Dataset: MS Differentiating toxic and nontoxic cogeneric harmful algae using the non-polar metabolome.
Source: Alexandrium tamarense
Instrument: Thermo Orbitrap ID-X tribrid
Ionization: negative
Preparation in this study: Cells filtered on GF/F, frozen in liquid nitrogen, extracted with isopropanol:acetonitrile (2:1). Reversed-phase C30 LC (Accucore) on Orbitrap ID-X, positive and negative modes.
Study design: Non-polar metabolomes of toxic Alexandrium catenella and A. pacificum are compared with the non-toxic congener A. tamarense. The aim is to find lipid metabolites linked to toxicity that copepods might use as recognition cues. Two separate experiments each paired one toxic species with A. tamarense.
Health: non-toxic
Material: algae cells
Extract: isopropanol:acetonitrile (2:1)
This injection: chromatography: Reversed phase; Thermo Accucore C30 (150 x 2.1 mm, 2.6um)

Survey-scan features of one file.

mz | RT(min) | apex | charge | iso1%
663.557 | 3.34 | 4.9e5 | - | -
493.463 | 3.34 | 3.5e5 | - | -
741.471 | 3.34 | 2.7e5 | 1 | 42
733.599 | 3.34 | 2.5e5 | - | -
849.683 | 3.34 | 2.0e5 | - | -
835.667 | 3.34 | 2.0e5 | - | -
863.662 | 3.34 | 1.8e5 | - | -
753.625 | 3.34 | 1.8e5 | - | -
293.176 | 3.34 | 1.7e5 | - | -
684.484 | 3.34 | 1.7e5 | - | -
646.490 | 3.35 | 1.1e6 | 1 | 36
890.600 | 3.35 | 2.6e5 | - | -
714.471 | 3.35 | 2.4e5 | - | -
763.646 | 3.35 | 2.0e5 | 1 | 49
815.499 | 3.36 | 8.7e5 | 1 | 55
692.482 | 3.37 | 2.9e5 | - | -
299.099 | 3.37 | 2.6e5 | - | -
755.487 | 3.37 | 2.4e5 | 1 | 46
539.433 | 3.37 | 2.3e5 | - | -
643.479 | 3.37 | 2.3e5 | - | -
721.635 | 3.37 | 2.3e5 | - | -
1095.633 | 3.37 | 1.7e5 | 1 | 78
715.500 | 3.37 | 1.6e5 | - | -
955.564 | 3.38 | 7.7e5 | 1 | 45
984.839 | 3.38 | 7.4e5 | 1 | 66
819.538 | 3.38 | 7.4e5 | 1 | 48
721.599 | 3.38 | 5.0e5 | - | -
521.459 | 3.38 | 4.1e5 | - | -
874.605 | 3.38 | 3.8e5 | 1 | 67
591.535 | 3.38 | 3.6e5 | - | -
705.604 | 3.38 | 2.5e5 | - | -
865.678 | 3.38 | 2.2e5 | 1 | 55
725.500 | 3.38 | 2.2e5 | - | -
855.488 | 3.38 | 2.1e5 | - | -
695.619 | 3.38 | 1.9e5 | 1 | 61
819.672 | 3.38 | 1.9e5 | - | -
823.560 | 3.38 | 1.8e5 | - | -
341.004 | 3.38 | 1.7e5 | - | -
806.660 | 3.38 | 1.7e5 | - | -
693.495 | 3.39 | 3.1e5 | 1 | 34
676.479 | 3.39 | 1.6e5 | - | -
431.378 | 3.40 | 1.3e6 | 1 | 30
827.786 | 3.40 | 4.2e5 | 1 | 70
686.477 | 3.40 | 4.0e5 | 1 | 54
981.580 | 3.40 | 3.5e5 | 1 | 56
609.473 | 3.40 | 3.0e5 | 1 | 32
458.397 | 3.40 | 2.8e5 | - | -
694.607 | 3.40 | 2.4e5 | - | -
231.932 | 3.40 | 1.9e5 | - | -
1184.913 | 3.40 | 1.7e5 | - | -
621.546 | 3.41 | 1.3e6 | 1 | 43
555.383 | 3.41 | 1.0e6 | 1 | 34
651.484 | 3.41 | 7.0e5 | 1 | 36
861.585 | 3.41 | 6.9e5 | 1 | 48
619.530 | 3.41 | 5.4e5 | 1 | 46
652.479 | 3.41 | 5.3e5 | 1 | 61
842.579 | 3.41 | 4.5e5 | 1 | 59
505.464 | 3.41 | 3.8e5 | - | -
636.565 | 3.41 | 3.6e5 | - | -
589.520 | 3.41 | 3.2e5 | 1 | 34
675.484 | 3.41 | 2.9e5 | - | -
159.975 | 3.41 | 2.9e5 | - | -
949.536 | 3.41 | 2.6e5 | 1 | 78
623.434 | 3.41 | 2.5e5 | - | -
993.664 | 3.41 | 2.3e5 | 1 | 58
509.395 | 3.41 | 2.1e5 | - | -
604.407 | 3.41 | 2.0e5 | - | -
833.808 | 3.41 | 2.0e5 | 1 | 59
667.588 | 3.41 | 2.0e5 | - | -
708.623 | 3.41 | 1.7e5 | - | -
834.595 | 3.42 | 1.2e6 | 1 | 51
1010.855 | 3.42 | 7.1e5 | 1 | 64
773.500 | 3.42 | 5.9e5 | 1 | 49
525.454 | 3.42 | 4.7e5 | 1 | 37
683.420 | 3.42 | 3.8e5 | 1 | 44
791.543 | 3.42 | 3.0e5 | 1 | 57
793.511 | 3.42 | 2.8e5 | 1 | 50
438.404 | 3.42 | 2.1e5 | - | -
533.389 | 3.42 | 2.0e5 | - | -
1283.701 | 3.42 | 1.0e6 | 1 | 74
878.600 | 3.42 | 3.6e5 | 1 | 64
792.563 | 3.42 | 2.0e5 | - | -
627.484 | 3.42 | 1.7e5 | - | -
744.482 | 3.43 | 8.8e5 | 1 | 41
818.579 | 3.43 | 7.0e5 | 1 | 62
602.446 | 3.43 | 5.2e5 | 1 | 32
680.430 | 3.43 | 4.8e5 | 1 | 47
904.890 | 3.43 | 3.0e5 | - | -
903.887 | 3.43 | 2.9e5 | - | -
933.502 | 3.43 | 2.8e5 | 1 | 45
583.413 | 3.43 | 2.2e5 | - | -
849.803 | 3.43 | 1.9e5 | - | -
807.575 | 3.43 | 1.8e5 | - | -
672.488 | 3.43 | 1.7e5 | - | -
743.487 | 3.44 | 8.8e5 | - | -
509.495 | 3.44 | 5.8e5 | 1 | 38
813.516 | 3.44 | 4.9e5 | 1 | 55
664.516 | 3.44 | 3.5e5 | 1 | 57
577.483 | 3.44 | 2.6e5 | 1 | 41
769.562 | 3.44 | 2.4e5 | 1 | 51
567.535 | 3.44 | 2.1e5 | - | -
869.542 | 3.45 | 5.8e5 | 1 | 59
437.400 | 3.45 | 5.2e5 | - | -
868.594 | 3.45 | 2.5e5 | 1 | 70
653.442 | 3.45 | 2.0e5 | - | -
813.480 | 3.46 | 2.8e5 | - | -
1554.959 | 3.46 | 1.8e5 | 1 | 48
710.477 | 3.46 | 1.7e5 | - | -
1632.005 | 3.47 | 6.6e5 | 1 | 92
596.497 | 3.47 | 2.7e5 | - | -
686.500 | 3.47 | 2.5e5 | 1 | 66
1614.028 | 3.47 | 2.0e5 | 1 | 132
805.503 | 3.47 | 1.7e5 | - | -
609.546 | 3.48 | 9.3e5 | 1 | 42
769.484 | 3.48 | 8.8e5 | 1 | 26
833.471 | 3.48 | 8.2e5 | 1 | 54
677.442 | 3.48 | 7.4e5 | 1 | 59
1015.529 | 3.48 | 6.7e5 | 1 | 76
697.449 | 3.48 | 4.1e5 | 1 | 50
628.461 | 3.48 | 3.6e5 | 1 | 59
173.435 | 3.48 | 3.1e5 | - | -
763.467 | 3.48 | 1.9e5 | - | -
721.450 | 3.49 | 3.6e5 | - | -
1600.044 | 3.49 | 2.5e5 | 1 | 109
865.409 | 3.49 | 2.3e5 | - | -
1064.536 | 3.49 | 1.9e5 | - | -
673.468 | 3.50 | 3.7e5 | 1 | 40
1145.683 | 3.50 | 3.4e5 | 1 | 74
1632.071 | 3.50 | 2.6e5 | 1 | 70
671.502 | 3.50 | 2.2e5 | 1 | 41
868.547 | 3.50 | 1.9e5 | - | -
650.500 | 3.50 | 1.8e5 | - | -
730.475 | 3.51 | 5.4e5 | 1 | 41
640.461 | 3.51 | 4.3e5 | 1 | 51
1553.956 | 3.51 | 2.5e5 | - | -
682.526 | 3.51 | 2.2e5 | - | -
1595.091 | 3.51 | 2.0e5 | 1 | 85
999.498 | 3.51 | 1.8e5 | - | -
759.491 | 3.51 | 1.7e5 | - | -
705.471 | 3.52 | 1.1e6 | 1 | 38
743.511 | 3.52 | 1.0e6 | 1 | 54
849.585 | 3.52 | 4.3e5 | 1 | 63
173.436 | 3.52 | 2.4e5 | - | -
809.509 | 3.52 | 2.3e5 | 1 | 41
1366.976 | 3.53 | 5.4e5 | 1 | 67
1386.981 | 3.53 | 3.5e5 | 1 | 62
1559.994 | 3.53 | 2.8e5 | 1 | 43
763.501 | 3.53 | 1.9e5 | - | -
1557.989 | 3.53 | 1.8e5 | 1 | 97
877.580 | 3.53 | 3.1e5 | 1 | 37
620.489 | 3.53 | 2.8e5 | 1 | 39
957.580 | 3.54 | 1.2e6 | 1 | 60
1843.137 | 3.54 | 2.0e5 | - | -
780.472 | 3.54 | 1.8e5 | - | -
794.543 | 3.55 | 3.4e5 | 1 | 46
1495.060 | 3.55 | 2.4e5 | 1 | 64
654.477 | 3.55 | 2.3e5 | - | -
1626.104 | 3.55 | 1.8e5 | 1 | 69
467.422 | 3.55 | 1.6e5 | - | -
734.483 | 3.56 | 3.1e5 | 1 | 36
1521.076 | 3.56 | 1.7e5 | 1 | 55
869.542 | 3.57 | 5.7e5 | 1 | 60
1634.192 | 3.58 | 4.8e5 | 1 | 97
1504.150 | 3.58 | 2.8e5 | 1 | 98
842.561 | 3.58 | 2.5e5 | 1 | 52
894.587 | 3.58 | 1.9e5 | 1 | 59
951.235 | 3.59 | 7.2e5 | 1 | 84
766.524 | 3.59 | 2.2e5 | 1 | 49
764.545 | 3.59 | 1.6e5 | 1 | 46
731.487 | 3.60 | 1.3e6 | 1 | 46
701.500 | 3.61 | 7.6e5 | - | -
653.442 | 3.61 | 3.5e5 | 1 | 55
972.603 | 3.61 | 2.1e5 | 1 | 68
697.449 | 3.63 | 5.3e5 | 1 | 44
659.445 | 3.63 | 4.8e5 | 1 | 56
660.461 | 3.64 | 3.2e5 | 1 | 52
792.540 | 3.64 | 2.6e5 | - | -
837.498 | 3.64 | 2.4e5 | - | -
905.544 | 3.64 | 2.0e5 | - | -
523.511 | 3.65 | 6.2e5 | 1 | 44
696.542 | 3.65 | 4.8e5 | 1 | 46
581.551 | 3.65 | 3.5e5 | - | -
999.498 | 3.65 | 3.0e5 | 1 | 70
567.499 | 3.65 | 2.9e5 | - | -
666.576 | 3.65 | 2.3e5 | - | -
804.584 | 3.65 | 2.0e5 | - | -
752.613 | 3.65 | 2.0e5 | - | -
835.667 | 3.65 | 2.0e5 | - | -
710.602 | 3.65 | 1.8e5 | - | -
536.478 | 3.65 | 1.7e5 | - | -
633.429 | 3.65 | 8.0e5 | 1 | 43
593.515 | 3.65 | 7.5e5 | 1 | 35
727.516 | 3.65 | 5.1e5 | - | -
551.469 | 3.65 | 5.1e5 | 1 | 41
609.509 | 3.65 | 4.3e5 | 1 | 42
695.583 | 3.65 | 4.3e5 | 1 | 37
563.504 | 3.65 | 3.9e5 | - | -
595.494 | 3.65 | 3.8e5 | 1 | 49
986.505 | 3.65 | 3.8e5 | - | -
525.454 | 3.65 | 3.8e5 | - | -
553.483 | 3.65 | 3.6e5 | 1 | 45
705.604 | 3.65 | 3.6e5 | - | -
679.624 | 3.65 | 3.5e5 | - | -
619.530 | 3.65 | 3.2e5 | - | -
794.498 | 3.65 | 3.0e5 | - | -
624.565 | 3.65 | 2.9e5 | - | -
933.567 | 3.65 | 2.8e5 | 1 | 50
662.500 | 3.65 | 2.7e5 | - | -
607.494 | 3.65 | 2.6e5 | - | -
821.652 | 3.65 | 2.3e5 | - | -
775.646 | 3.65 | 2.2e5 | 1 | 43
737.594 | 3.65 | 2.2e5 | 1 | 55
734.639 | 3.65 | 2.0e5 | - | -
721.562 | 3.65 | 2.0e5 | - | -
577.483 | 3.65 | 2.0e5 | - | -
719.510 | 3.65 | 1.8e5 | - | -
809.651 | 3.65 | 1.8e5 | - | -
479.448 | 3.65 | 1.8e5 | - | -
765.661 | 3.65 | 1.7e5 | - | -
648.456 | 3.65 | 1.6e5 | - | -
537.348 | 3.66 | 1.3e6 | 1 | 21
492.342 | 3.66 | 1.0e6 | 1 | 27
867.530 | 3.66 | 8.1e5 | - | -
607.530 | 3.66 | 7.9e5 | 1 | 43
591.535 | 3.66 | 7.3e5 | 1 | 44
722.469 | 3.66 | 6.8e5 | - | -
637.541 | 3.66 | 5.9e5 | 1 | 41
732.482 | 3.66 | 4.8e5 | - | -
765.625 | 3.66 | 4.3e5 | 1 | 47
693.567 | 3.66 | 3.9e5 | 1 | 60
702.503 | 3.66 | 3.7e5 | - | -
919.558 | 3.66 | 3.6e5 | 1 | 44
735.651 | 3.66 | 3.5e5 | - | -
679.552 | 3.66 | 2.6e5 | 1 | 68
173.435 | 3.66 | 2.5e5 | - | -
667.588 | 3.66 | 2.5e5 | - | -
433.263 | 3.66 | 2.4e5 | - | -
605.515 | 3.66 | 2.3e5 | - | -
789.530 | 3.66 | 2.1e5 | - | -
553.449 | 3.66 | 2.1e5 | - | -
719.583 | 3.66 | 2.1e5 | - | -
761.667 | 3.66 | 2.1e5 | 1 | 65
581.478 | 3.66 | 2.1e5 | - | -
511.438 | 3.66 | 2.0e5 | - | -
805.693 | 3.66 | 1.7e5 | - | -
847.667 | 3.66 | 1.6e5 | - | -
425.400 | 3.67 | 8.7e5 | 1 | 33
997.518 | 3.67 | 8.7e5 | 1 | 82
707.619 | 3.67 | 6.4e5 | - | -
565.483 | 3.67 | 4.5e5 | - | -
465.432 | 3.67 | 4.2e5 | - | -
383.353 | 3.67 | 4.1e5 | - | -
661.577 | 3.67 | 4.0e5 | 1 | 46
712.516 | 3.67 | 3.7e5 | 1 | 53
864.546 | 3.67 | 3.2e5 | - | -
549.490 | 3.67 | 3.1e5 | 1 | 42
791.641 | 3.67 | 3.0e5 | 1 | 78
861.546 | 3.67 | 2.9e5 | - | -
763.610 | 3.67 | 2.6e5 | 1 | 55
1259.701 | 3.67 | 2.3e5 | 1 | 82
807.636 | 3.67 | 2.2e5 | 1 | 63
668.592 | 3.67 | 1.9e5 | - | -
819.672 | 3.67 | 1.8e5 | - | -
795.636 | 3.67 | 1.7e5 | - | -
849.683 | 3.67 | 1.7e5 | - | -
820.514 | 3.67 | 1.6e5 | - | -
579.535 | 3.68 | 1.3e6 | - | -
596.534 | 3.68 | 8.9e5 | 1 | 24
679.588 | 3.68 | 7.2e5 | - | -
917.546 | 3.68 | 6.5e5 | 1 | 60
523.474 | 3.68 | 5.7e5 | 1 | 36
735.615 | 3.68 | 5.2e5 | 1 | 53
705.371 | 3.68 | 5.1e5 | 1 | 40
1017.577 | 3.68 | 4.9e5 | 1 | 69
535.474 | 3.68 | 4.5e5 | - | -
647.453 | 3.68 | 4.3e5 | - | -
721.635 | 3.68 | 4.2e5 | - | -
633.546 | 3.68 | 4.1e5 | - | -
621.521 | 3.68 | 4.0e5 | - | -
719.620 | 3.68 | 4.0e5 | 1 | 68
849.585 | 3.68 | 3.8e5 | 1 | 59
777.662 | 3.68 | 3.1e5 | 1 | 65
791.677 | 3.68 | 2.9e5 | 1 | 52
729.471 | 3.68 | 2.6e5 | - | -
643.494 | 3.68 | 2.6e5 | - | -
728.519 | 3.68 | 2.5e5 | - | -
777.625 | 3.68 | 2.4e5 | - | -
706.607 | 3.68 | 2.3e5 | - | -
567.462 | 3.68 | 2.3e5 | - | -
1338.922 | 3.68 | 2.1e5 | - | -
910.536 | 3.68 | 1.9e5 | 1 | 66
231.932 | 3.68 | 1.9e5 | - | -
761.630 | 3.68 | 1.8e5 | - | -
549.454 | 3.68 | 1.8e5 | - | -
837.646 | 3.68 | 1.8e5 | - | -
735.465 | 3.68 | 1.8e5 | - | -
637.505 | 3.68 | 1.7e5 | - | -
983.596 | 3.69 | 1.0e6 | 1 | 62
521.459 | 3.69 | 9.0e5 | 1 | 37
665.572 | 3.69 | 5.6e5 | - | -
677.609 | 3.69 | 4.6e5 | - | -
868.533 | 3.69 | 4.2e5 | - | -
709.599 | 3.69 | 4.1e5 | - | -
649.541 | 3.69 | 4.0e5 | 1 | 38
1093.302 | 3.69 | 3.8e5 | 1 | 54
751.609 | 3.69 | 3.5e5 | - | -
897.589 | 3.69 | 3.3e5 | - | -
786.530 | 3.69 | 3.3e5 | - | -
623.525 | 3.69 | 3.2e5 | 1 | 47
537.454 | 3.69 | 2.9e5 | - | -
844.593 | 3.69 | 2.6e5 | - | -
455.422 | 3.69 | 2.6e5 | - | -
733.599 | 3.69 | 2.5e5 | - | -
311.296 | 3.69 | 2.3e5 | - | -
808.676 | 3.69 | 2.3e5 | - | -
621.510 | 3.69 | 2.1e5 | - | -
723.541 | 3.69 | 1.8e5 | - | -
633.582 | 3.69 | 1.7e5 | - | -
693.429 | 3.70 | 7.7e5 | 1 | 41
411.221 | 3.70 | 7.3e5 | 1 | 24
579.499 | 3.70 | 7.0e5 | 1 | 39
845.542 | 3.70 | 6.7e5 | 1 | 52
651.557 | 3.70 | 6.5e5 | - | -
847.569 | 3.70 | 6.0e5 | 1 | 60
1361.919 | 3.70 | 4.5e5 | 1 | 121
749.630 | 3.70 | 4.3e5 | 1 | 67
647.598 | 3.70 | 3.5e5 | 1 | 58
751.646 | 3.70 | 3.2e5 | - | -
663.557 | 3.70 | 2.9e5 | 1 | 50
779.641 | 3.70 | 2.8e5 | - | -
817.514 | 3.70 | 2.5e5 | 1 | 71
733.485 | 3.70 | 2.2e5 | - | -
653.500 | 3.70 | 2.1e5 | - | -
695.620 | 3.70 | 2.1e5 | - | -
717.604 | 3.70 | 1.9e5 | - | -
748.618 | 3.70 | 1.9e5 | - | -
665.536 | 3.70 | 1.8e5 | - | -
833.688 | 3.70 | 1.8e5 | - | -
705.567 | 3.70 | 1.7e5 | - | -
621.546 | 3.71 | 1.1e6 | 1 | 46
686.477 | 3.71 | 1.0e6 | 1 | 38
817.436 | 3.71 | 9.9e5 | 1 | 50
958.611 | 3.71 | 9.9e5 | 1 | 57
879.595 | 3.71 | 7.8e5 | 1 | 47
580.539 | 3.71 | 6.3e5 | - | -
746.469 | 3.71 | 6.2e5 | - | -
691.588 | 3.71 | 5.8e5 | - | -
694.607 | 3.71 | 5.7e5 | 1 | 24
605.551 | 3.71 | 4.8e5 | 1 | 37
721.599 | 3.71 | 4.5e5 | 1 | 55
649.614 | 3.71 | 4.5e5 | 1 | 43
680.591 | 3.71 | 4.3e5 | - | -
823.569 | 3.71 | 4.2e5 | 1 | 50
707.583 | 3.71 | 4.1e5 | 1 | 53
811.498 | 3.71 | 4.0e5 | 1 | 37
708.623 | 3.71 | 3.1e5 | 1 | 34
647.562 | 3.71 | 3.0e5 | 1 | 53
159.975 | 3.71 | 2.8e5 | - | -
723.614 | 3.71 | 2.7e5 | - | -
865.514 | 3.71 | 2.5e5 | 1 | 45
591.499 | 3.71 | 2.4e5 | - | -
709.562 | 3.71 | 2.4e5 | - | -
664.596 | 3.71 | 2.1e5 | - | -
1279.812 | 3.71 | 2.0e5 | 1 | 97
969.756 | 3.71 | 1.9e5 | - | -
823.667 | 3.71 | 1.8e5 | 1 | 79
651.520 | 3.71 | 1.8e5 | - | -
789.662 | 3.71 | 1.8e5 | - | -
736.655 | 3.71 | 1.8e5 | - | -
762.634 | 3.71 | 1.6e5 | - | -
686.500 | 3.72 | 1.1e6 | 1 | 32
758.498 | 3.72 | 1.0e6 | 1 | 52
451.416 | 3.72 | 6.5e5 | 1 | 37
539.469 | 3.72 | 5.2e5 | 1 | 42
746.506 | 3.72 | 4.6e5 | - | -
695.526 | 3.72 | 3.7e5 | 1 | 52
807.672 | 3.72 | 3.1e5 | - | -
969.509 | 3.72 | 3.1e5 | - | -
345.104 | 3.72 | 2.4e5 | - | -
681.604 | 3.72 | 2.3e5 | - | -
749.594 | 3.72 | 2.3e5 | - | -
749.666 | 3.72 | 1.9e5 | - | -
664.516 | 3.72 | 1.8e5 | - | -
796.513 | 3.72 | 1.8e5 | - | -
863.698 | 3.72 | 1.7e5 | - | -
681.567 | 3.72 | 1.7e5 | - | -
753.625 | 3.72 | 1.7e5 | - | -
902.637 | 3.72 | 1.6e5 | - | -
509.459 | 3.73 | 8.4e5 | 1 | 34
677.572 | 3.73 | 4.7e5 | 1 | 63
440.419 | 3.73 | 3.4e5 | - | -
1239.652 | 3.73 | 3.2e5 | 1 | 80
653.572 | 3.73 | 3.0e5 | 1 | 42
293.176 | 3.73 | 2.7e5 | - | -
968.684 | 3.73 | 2.4e5 | 1 | 69
693.604 | 3.74 | 1.0e6 | - | -
593.551 | 3.74 | 3.0e5 | - | -
763.646 | 3.74 | 2.7e5 | - | -
665.609 | 3.74 | 2.1e5 | - | -
833.554 | 3.74 | 2.0e5 | - | -
